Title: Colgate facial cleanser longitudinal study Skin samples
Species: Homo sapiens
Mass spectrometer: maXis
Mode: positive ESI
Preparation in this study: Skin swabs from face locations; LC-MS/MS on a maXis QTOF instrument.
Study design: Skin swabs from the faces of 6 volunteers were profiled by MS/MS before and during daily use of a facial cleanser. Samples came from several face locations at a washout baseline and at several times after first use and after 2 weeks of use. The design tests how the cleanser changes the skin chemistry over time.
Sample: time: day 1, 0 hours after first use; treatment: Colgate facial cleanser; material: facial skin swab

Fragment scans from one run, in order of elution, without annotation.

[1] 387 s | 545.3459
165.0795 171
179.1103 112
191.1100 116
193.1231 125
229.1495 146
319.2208 240
329.2104 258
529.3978 181
543.3474 290
545.3458 999

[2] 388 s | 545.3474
93.0719 177
133.0853 165
177.0930 153
242.1576 142
281.2534 144
499.3275 146
529.3900 151
543.3323 251
543.3754 262
545.3464 999

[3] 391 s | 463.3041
87.0492 61
151.1171 126
166.0912 73
221.1333 83
271.0844 64
375.1997 82
394.2986 67
461.2840 81
461.3214 89
463.3009 999

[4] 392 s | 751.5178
109.0663 12
167.1114 18
197.0921 14
225.1557 12
395.2299 13
733.4167 16
748.5729 16
749.3917 24
749.4460 24
751.5189 999

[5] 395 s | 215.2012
95.0875 103
101.0643 86
109.1029 77
113.1297 82
117.0895 80
123.1145 93
126.0988 178
149.1267 80
198.1116 89
215.2030 999

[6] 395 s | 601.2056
133.0850 20
233.0778 157
234.0847 24
261.1114 23
381.0974 136
382.1031 25
479.1665 55
480.1703 31
599.3842 30
601.2072 999

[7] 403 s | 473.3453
95.0905 93
132.1045 100
175.1511 117
181.1245 120
436.3148 85
439.3585 87
455.3423 247
471.3263 92
471.3558 130
473.3496 999

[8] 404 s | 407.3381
93.0716 340
97.0989 284
133.1028 353
134.0870 262
239.1532 624
257.0356 297
279.1990 297
317.2867 301
325.2739 999
405.3367 646

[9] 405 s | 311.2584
121.0991 142
130.0852 136
155.1058 225
169.1233 115
211.1680 144
292.2862 117
293.2486 197
309.1667 148
309.2356 151
311.2617 999

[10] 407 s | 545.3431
167.1099 65
259.1282 84
260.1462 64
329.2085 481
331.2318 72
343.2251 83
371.2148 107
543.3263 192
543.3783 73
545.3491 999

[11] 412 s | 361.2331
97.0689 304
115.0731 229
121.1048 251
163.0788 254
174.1320 229
181.1573 244
212.1732 204
344.2932 200
359.3027 526
361.2307 999

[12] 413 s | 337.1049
130.9784 42
167.1116 47
181.0861 58
261.2473 44
297.2726 47
313.1472 54
321.2759 61
335.2240 68
335.2564 197
337.1050 999

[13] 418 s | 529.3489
191.1818 115
297.1870 123
355.2301 96
356.2338 90
387.2447 138
388.2600 81
413.2658 195
527.3331 159
527.3961 587
529.3486 999

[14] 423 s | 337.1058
121.0985 45
189.0014 50
275.2805 77
278.1774 44
279.1927 40
291.1938 69
299.1514 44
335.1852 115
335.2562 332
337.1064 999

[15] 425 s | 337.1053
151.0828 40
158.9946 44
173.0059 51
181.1230 41
209.0817 59
254.1425 59
317.2786 72
335.2201 92
335.2587 270
337.1066 999

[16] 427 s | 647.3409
239.0869 24
301.2159 13
323.2545 13
347.2561 55
527.3896 91
528.3972 27
567.3834 26
567.4567 21
645.4172 22
647.3392 999

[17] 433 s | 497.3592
109.1012 76
167.1469 65
220.2144 80
237.2239 373
238.2214 135
243.2306 77
255.2341 352
479.3805 75
495.3496 284
497.3566 999

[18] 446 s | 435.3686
89.0620 155
133.0874 194
151.0963 84
187.1464 62
195.1249 88
239.1473 999
240.1552 110
247.1686 141
285.2787 95
435.3727 524

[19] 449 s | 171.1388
85.0386 204
171.1409 999

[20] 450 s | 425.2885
95.0868 172
101.0725 238
143.1113 144
176.0984 151
241.2078 141
305.1781 146
359.2429 148
423.2669 170
423.3128 999
425.2937 737

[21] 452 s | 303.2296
109.1020 219
169.0852 222
185.1159 126
192.1059 183
217.1414 262
234.0372 163
301.1616 163
301.2006 146
301.2692 149
303.2269 999

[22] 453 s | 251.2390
95.0852 79
97.0643 63
97.1032 90
111.0828 100
159.1207 55
163.1530 67
177.1635 92
190.1731 75
233.2249 228
251.2384 999

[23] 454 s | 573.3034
213.1101 27
248.2355 31
266.2472 29
333.1985 27
453.3550 59
493.4072 68
536.4635 42
554.4803 58
571.4069 58
573.3042 999

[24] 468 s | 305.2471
121.1019 85
189.1617 79
201.1409 43
246.0574 43
269.1746 58
271.1177 33
287.1597 68
301.9057 28
305.2499 999

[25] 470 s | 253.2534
81.0704 241
83.0863 423
109.1021 675
111.1173 886
123.1217 380
125.1347 370
191.1802 431
209.1899 771
235.2414 667
253.2554 999

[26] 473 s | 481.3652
85.0282 29
101.0622 30
129.1175 28
164.1186 30
199.0986 26
219.1972 25
239.2398 29
255.1034 28
479.3368 53
481.3639 999

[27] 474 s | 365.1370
109.1021 56
235.1944 65
237.1462 69
245.2217 51
253.1412 52
265.2003 94
279.0321 65
291.2693 70
363.1835 204
365.1393 999

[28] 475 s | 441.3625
123.0420 191
123.1172 205
143.1050 195
157.1042 170
175.1315 304
193.1582 193
203.1779 304
291.2067 213
425.3879 322
441.3562 999

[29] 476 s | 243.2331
109.1035 253
112.0412 48
117.0552 227
215.2010 491
225.1440 239
243.2347 999

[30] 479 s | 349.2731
91.0552 43
195.1265 54
253.2116 39
259.2515 50
265.2182 47
287.2317 44
307.1434 37
313.1790 58
334.2099 37
349.2695 999

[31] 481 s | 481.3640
191.1039 64
209.1213 77
223.1320 481
233.1684 70
283.1755 68
463.3869 70
463.4182 100
479.3289 124
479.3745 478
481.3658 999

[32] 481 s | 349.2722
98.9870 109
100.1139 112
178.0904 96
179.1369 86
203.1809 78
251.1189 175
289.2384 68
291.1639 77
299.2741 100
349.2698 999

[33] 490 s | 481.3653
116.1159 55
133.1048 54
173.1503 95
178.1220 52
209.1198 57
249.2188 60
465.3780 144
466.3596 75
479.3540 82
481.3629 999

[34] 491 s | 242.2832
176.9941 43
179.1883 52
184.1673 24
189.1296 58
200.2010 44
205.1244 35
223.1609 47
242.2869 999

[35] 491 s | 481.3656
156.1034 100
169.0460 88
179.1110 87
193.0789 104
201.1616 85
207.0999 117
215.1433 88
335.2993 95
479.3569 182
481.3621 999

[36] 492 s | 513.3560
123.0412 188
261.1172 56
297.2207 517
298.2196 145
339.2265 122
340.2228 59
355.2662 66
417.3036 50
455.3120 64
513.3635 999

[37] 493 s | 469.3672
123.0416 519
160.0901 493
189.1657 854
191.1764 474
200.1623 493
203.1736 594
409.3416 613
411.3319 999
412.3223 436
451.1994 619

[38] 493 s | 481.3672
95.0491 69
107.0830 70
181.1288 70
226.1426 89
236.1169 54
344.1474 56
479.1941 54
479.3469 315
479.4118 56
481.3637 999

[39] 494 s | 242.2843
109.1063 999
223.0618 646
223.1716 776

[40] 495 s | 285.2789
83.0891 94
89.0569 62
123.0826 52
153.0907 80
153.1303 105
167.1151 81
187.1670 53
208.1426 75
260.0373 65
285.2816 999

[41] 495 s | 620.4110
133.0884 186
167.1072 173
285.9557 165
351.9558 232
475.9957 196
540.0031 305
558.0243 194
617.4418 527
618.4235 424
620.4109 999

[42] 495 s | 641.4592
99.0439 301
123.1188 172
169.0961 172
173.1337 156
233.1135 163
243.1514 165
331.1643 214
638.4505 154
639.4396 317
641.4645 999

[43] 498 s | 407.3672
178.1664 180
181.0600 202
187.1415 292
219.1355 208
227.1762 184
236.8946 214
311.2729 178
391.3569 301
405.2363 180
407.3650 999

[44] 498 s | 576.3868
89.0610 588
133.0911 588
177.1170 572
284.1852 620
321.1747 814
451.3361 798
481.3652 645
573.4291 773
574.4087 999
576.3804 701

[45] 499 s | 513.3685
81.0319 487
89.0623 198
115.1123 675
117.0945 999
173.1537 702
174.1544 286
175.1323 529
231.1958 688
233.1786 254
429.2803 233

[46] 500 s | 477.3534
139.0420 102
143.0700 99
149.1251 85
179.0684 104
191.1457 104
198.1522 92
235.1206 102
343.1719 79
475.3427 368
477.3536 999

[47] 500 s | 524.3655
115.1135 362
173.1518 623
204.0866 196
208.1091 255
217.1416 320
421.2309 308
509.3701 359
521.3859 572
522.3850 264
524.3636 999

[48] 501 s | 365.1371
111.0803 580
163.1498 390
183.1057 520
185.1663 999
267.1609 459
281.2169 430
345.1779 470
348.2585 729
349.2045 400
363.1971 450

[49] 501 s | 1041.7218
109.1020 72
258.1366 55
391.2529 70
424.3958 68
427.3629 60
463.3235 56
497.3513 63
559.3036 63
701.4117 55
1041.7173 999

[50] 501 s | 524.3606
100.0883 193
131.0431 164
165.0952 202
267.1258 240
279.2411 166
311.2577 162
521.4945 175
522.4017 341
522.5798 166
524.3635 999

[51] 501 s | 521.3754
109.1054 670
173.1538 799
177.0930 717
266.2561 999
273.1696 823
296.2589 811
303.1431 670
502.4498 835
519.3188 682
519.3665 976

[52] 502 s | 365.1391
111.0824 85
111.1169 83
117.0926 73
175.1104 61
191.1866 53
234.2250 74
285.1851 59
363.2118 96
363.2882 50
365.1342 999

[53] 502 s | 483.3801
110.0642 61
117.0500 59
121.0991 55
193.1292 97
207.0636 48
276.1636 49
466.4064 49
480.5333 47
481.3658 253
483.3780 999

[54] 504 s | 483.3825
93.0687 219
180.1169 209
181.0825 222
193.1202 222
211.1329 737
365.2365 206
467.4070 219
481.2571 240
481.3269 306
481.3654 999

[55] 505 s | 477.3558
92.0537 28
98.0676 28
193.1191 34
219.1002 28
251.0456 28
262.2567 29
283.2538 26
364.0927 32
475.3363 50
477.3574 999

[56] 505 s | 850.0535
143.1080 179
175.9915 141
655.9780 168
675.9617 145
805.5525 125
808.0171 999
808.9945 179
809.0293 235
847.6131 208
850.0469 494

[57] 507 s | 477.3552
91.0218 66
139.0779 50
195.1028 48
197.0878 47
250.0707 55
263.1545 48
383.3270 67
461.2333 80
475.3301 179
477.3548 999

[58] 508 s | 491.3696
191.1073 118
233.1141 288
235.1293 464
305.1255 110
361.1938 235
473.3235 344
473.3651 136
474.3282 136
489.3644 326
491.3673 999

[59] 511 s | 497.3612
95.0842 77
121.1013 83
193.0819 129
193.1167 87
209.0855 78
297.2174 136
355.2681 117
495.3140 391
495.3752 119
497.3580 999

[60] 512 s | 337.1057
97.0974 52
135.1209 43
170.1546 59
206.0987 54
212.1960 60
303.1660 45
304.3137 51
335.1796 54
335.2239 100
337.1073 999

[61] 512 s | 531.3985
115.1135 865
117.0935 999
118.0945 211
173.1538 562
175.1333 744
233.1769 821
234.1802 158
291.2192 446
529.3564 219
529.3974 153

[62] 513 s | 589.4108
149.1350 119
207.1310 112
275.1673 119
295.1868 104
333.1656 375
411.3583 142
459.2252 106
587.3929 99
587.4279 209
589.4078 999

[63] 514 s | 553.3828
99.0484 365
99.0828 264
173.1622 261
207.1505 261
252.2332 267
277.1786 314
281.2078 246
550.6328 522
551.4208 649
553.3878 999

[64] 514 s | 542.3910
81.0310 714
115.1134 999
117.0939 936
173.1526 746
175.1340 682
185.1318 492
231.2011 457
233.1741 373
289.2426 394
540.4669 443

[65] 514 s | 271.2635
89.0607 94
93.0679 55
185.9976 46
194.1287 46
205.1812 56
229.2149 44
243.2347 999
244.2385 98
261.2432 138
271.2658 916

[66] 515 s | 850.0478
299.9348 80
533.3788 111
543.9695 153
563.9565 101
675.9814 169
676.9609 73
808.0042 999
809.0019 114
847.5615 90
850.0385 237

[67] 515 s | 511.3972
101.0590 489
129.0557 433
167.1040 540
179.1086 392
193.1263 408
209.1188 999
210.1155 423
493.3828 494
509.2941 398
509.3883 571

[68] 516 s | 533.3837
109.1002 809
117.0984 598
191.1473 578
227.1661 632
280.2709 999
298.2714 823
360.2932 517
517.4124 598
531.3500 659
531.3785 850

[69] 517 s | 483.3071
133.1129 29
186.0862 37
225.1831 28
309.2799 31
325.1647 30
480.3960 47
481.2034 28
481.3699 125
481.4008 91
483.3088 999

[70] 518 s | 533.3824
117.0943 34
177.1683 34
180.1058 34
219.2049 35
235.1322 39
516.4802 34
531.3810 62
531.4277 81
531.4927 34
533.3834 999

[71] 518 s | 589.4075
213.1465 125
229.1543 115
235.1461 106
255.2338 119
277.2315 108
283.1532 121
307.1876 166
587.4094 240
587.4998 119
589.4087 999

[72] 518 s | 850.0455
218.1299 93
533.3782 137
543.9732 93
655.9886 113
675.9703 120
807.9993 999
809.0052 120
847.5405 105
847.5972 89
850.0383 430

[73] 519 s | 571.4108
115.1118 449
117.0927 395
173.1545 999
174.1595 132
175.1315 229
231.1943 231
233.1752 270
264.2652 139
280.2661 160
552.5054 263

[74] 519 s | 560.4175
115.1123 447
117.0915 999
127.0713 90
173.1538 903
174.1597 147
175.1315 518
176.1374 82
204.1517 88
231.1912 84
233.1781 277

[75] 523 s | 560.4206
101.0958 102
115.0762 107
115.1131 393
117.0922 999
173.1568 647
174.1565 99
175.1339 554
231.1955 95
233.1765 455
291.2147 159

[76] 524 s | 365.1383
115.1125 699
138.0934 974
149.0202 712
221.2230 749
267.2085 949
309.1841 949
327.2303 724
339.9953 749
363.2010 999
363.2503 799

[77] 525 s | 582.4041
115.1110 137
117.0930 76
173.1528 102
243.1771 88
295.2565 83
365.1931 64
487.3308 85
579.4110 83
579.9192 71
582.4052 999

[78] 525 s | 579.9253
115.1158 323
137.0990 349
173.1557 815
175.1349 349
214.1523 319
233.1756 597
249.2075 338
295.1573 360
321.2458 338
577.4017 999

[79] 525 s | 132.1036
86.0969 447
115.0932 182
132.1043 999

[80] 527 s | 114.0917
113.9655 134
114.0294 179
114.0919 999
114.3895 74

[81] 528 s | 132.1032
86.0937 136
87.0940 171
115.0752 108
117.9547 124
121.9685 314
130.1623 127
132.1028 999

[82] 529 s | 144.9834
103.9602 126
121.9684 780
122.9709 45
131.9707 103
144.9848 999

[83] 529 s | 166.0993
106.0339 105
124.0867 140
150.0665 213
166.0990 999

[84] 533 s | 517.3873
186.0525 313
229.1490 279
233.1166 999
234.1200 539
235.1304 588
328.2838 256
514.3636 268
515.2894 253
515.3517 800
515.4414 275

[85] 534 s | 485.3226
123.0846 133
183.0600 133
205.1955 114
257.2295 131
283.1856 123
392.2740 123
483.2953 142
483.3907 185
483.4291 248
485.3221 999

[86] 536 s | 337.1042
107.0833 613
113.0620 647
135.1144 522
223.2104 522
233.1956 829
239.0868 863
247.1342 999
254.2640 500
263.1729 500
277.1519 500

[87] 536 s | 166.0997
124.0882 175
166.0961 999

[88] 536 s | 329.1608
125.0205 642
137.0561 469
171.1165 592
191.1467 999
252.2428 974
269.2445 555
274.1827 642
281.9008 642
311.2054 703
311.2999 740

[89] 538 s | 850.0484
248.9174 23
319.9294 24
359.9529 21
431.9544 33
543.9595 35
563.9630 39
675.9734 88
807.9999 999
809.0007 196
850.0481 347

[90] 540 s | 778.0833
87.0420 92
117.0904 164
203.1312 91
429.9535 138
449.9608 94
480.0095 125
561.9779 121
693.9976 999
695.0078 222
736.0303 185

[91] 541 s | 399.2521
107.0903 299
141.0857 250
183.1183 303
199.0751 725
211.1845 340
257.1295 266
267.2690 270
273.1684 323
299.1640 999
399.2463 941

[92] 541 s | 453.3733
95.0871 204
124.0899 250
137.1347 325
185.1295 257
187.1495 281
203.1815 470
213.1605 263
243.2095 281
393.3568 807
453.3768 999

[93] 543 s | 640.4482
115.1111 271
117.0946 356
156.1103 180
173.1532 477
231.2000 278
321.2521 244
369.2697 180
371.2420 223
411.3629 416
640.4425 999

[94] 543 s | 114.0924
114.0930 999

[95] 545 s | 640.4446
101.0973 147
115.1129 267
117.0923 212
163.1495 122
173.1561 391
175.1321 164
233.1700 175
407.2903 142
638.4667 134
640.4410 999

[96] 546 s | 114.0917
95.0510 113
114.0921 999

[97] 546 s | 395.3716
98.1051 633
106.0689 544
109.1036 999
127.1106 553
129.0597 589
189.1396 589
203.1535 901
235.1738 642
251.2417 606
377.2689 740

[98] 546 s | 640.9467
115.1117 393
173.1610 354
183.1369 191
203.1256 168
219.1418 166
231.2005 259
297.2495 170
387.2852 161
638.9732 268
640.9476 999

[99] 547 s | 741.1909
239.0933 199
281.0510 173
299.0623 999
300.0602 219
344.9755 156
359.0252 253
429.0867 221
430.0869 177
503.1039 464
505.0999 150

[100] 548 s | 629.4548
81.0338 116
101.0990 128
115.0767 187
115.1127 636
117.0913 457
173.1553 999
174.1583 148
175.1321 231
233.1763 363
627.4825 116

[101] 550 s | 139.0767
138.1022 190
139.0774 999
139.1128 149

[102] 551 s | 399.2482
123.1209 519
169.0852 427
179.1109 329
197.1217 500
199.0754 579
234.1611 460
299.1627 999
305.1895 401
342.1969 427
397.2019 421

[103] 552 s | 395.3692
95.0872 300
109.1024 318
124.0872 622
165.1640 345
207.1339 268
337.2348 232
345.3619 272
377.2664 241
393.2610 300
395.3716 999

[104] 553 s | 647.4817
99.0805 121
115.0735 194
115.1130 819
117.0913 857
173.1543 999
175.1309 973
231.1962 164
233.1751 597
291.2156 179
349.2584 137

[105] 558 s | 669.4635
115.1137 271
173.1514 303
175.1620 94
203.1685 94
233.1729 166
243.1750 116
355.0739 99
666.9883 138
667.4988 144
669.4653 999

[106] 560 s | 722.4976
327.0773 235
383.1386 217
439.2042 391
495.2662 529
496.2710 168
551.3298 517
552.3261 148
607.3922 461
663.4545 999
664.4572 498

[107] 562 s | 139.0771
93.0553 215
98.0728 135
139.0766 999

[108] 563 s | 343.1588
105.0405 92
123.0794 85
125.1364 92
133.1008 112
137.0989 137
163.0775 999
164.0813 117
183.1033 112
185.1118 88
197.1585 96

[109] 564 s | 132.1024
121.7546 51
121.9654 149
132.1053 999

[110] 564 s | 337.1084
99.0827 141
141.1269 107
175.1132 141
209.0669 107
293.2019 133
302.1234 112
319.2727 139
321.2607 114
335.2213 150
337.1080 999

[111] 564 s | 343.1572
113.0586 174
155.0720 185
163.0742 999
183.0989 383
241.1059 141
247.2063 160
262.1779 155
269.1843 193
285.1699 155
341.1181 157

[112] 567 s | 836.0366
87.0448 225
118.0940 197
159.1385 186
164.1078 178
203.1259 269
319.9311 280
356.0761 189
407.2954 200
808.0176 266
836.0337 999

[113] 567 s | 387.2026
99.0454 124
109.0487 105
157.1195 143
185.1350 122
266.0449 143
283.1599 118
327.2775 95
352.2226 129
385.2083 158
387.1992 999

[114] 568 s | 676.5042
115.1134 571
117.0922 774
173.1545 999
175.1334 636
176.1364 116
231.1963 201
233.1752 365
234.1786 94
291.2158 192
349.2642 125

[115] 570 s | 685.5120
101.0966 97
115.1121 538
117.0905 408
173.1540 999
174.1576 86
175.1331 307
214.1569 106
231.1948 288
233.1736 354
291.2157 139

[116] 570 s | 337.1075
97.0648 175
105.0677 201
111.1201 268
126.1376 188
198.1861 153
203.1816 236
291.1994 214
321.3124 172
335.2637 175
337.1063 999

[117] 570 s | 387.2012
113.0587 147
123.0904 156
165.0942 181
167.1002 161
225.0400 147
231.1385 178
251.0096 164
371.3658 153
385.3352 239
387.2015 999

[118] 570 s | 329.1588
97.0653 269
99.0431 242
113.0641 250
115.0801 242
163.1136 250
171.0023 257
188.1150 276
195.1347 356
327.1726 250
329.1573 999
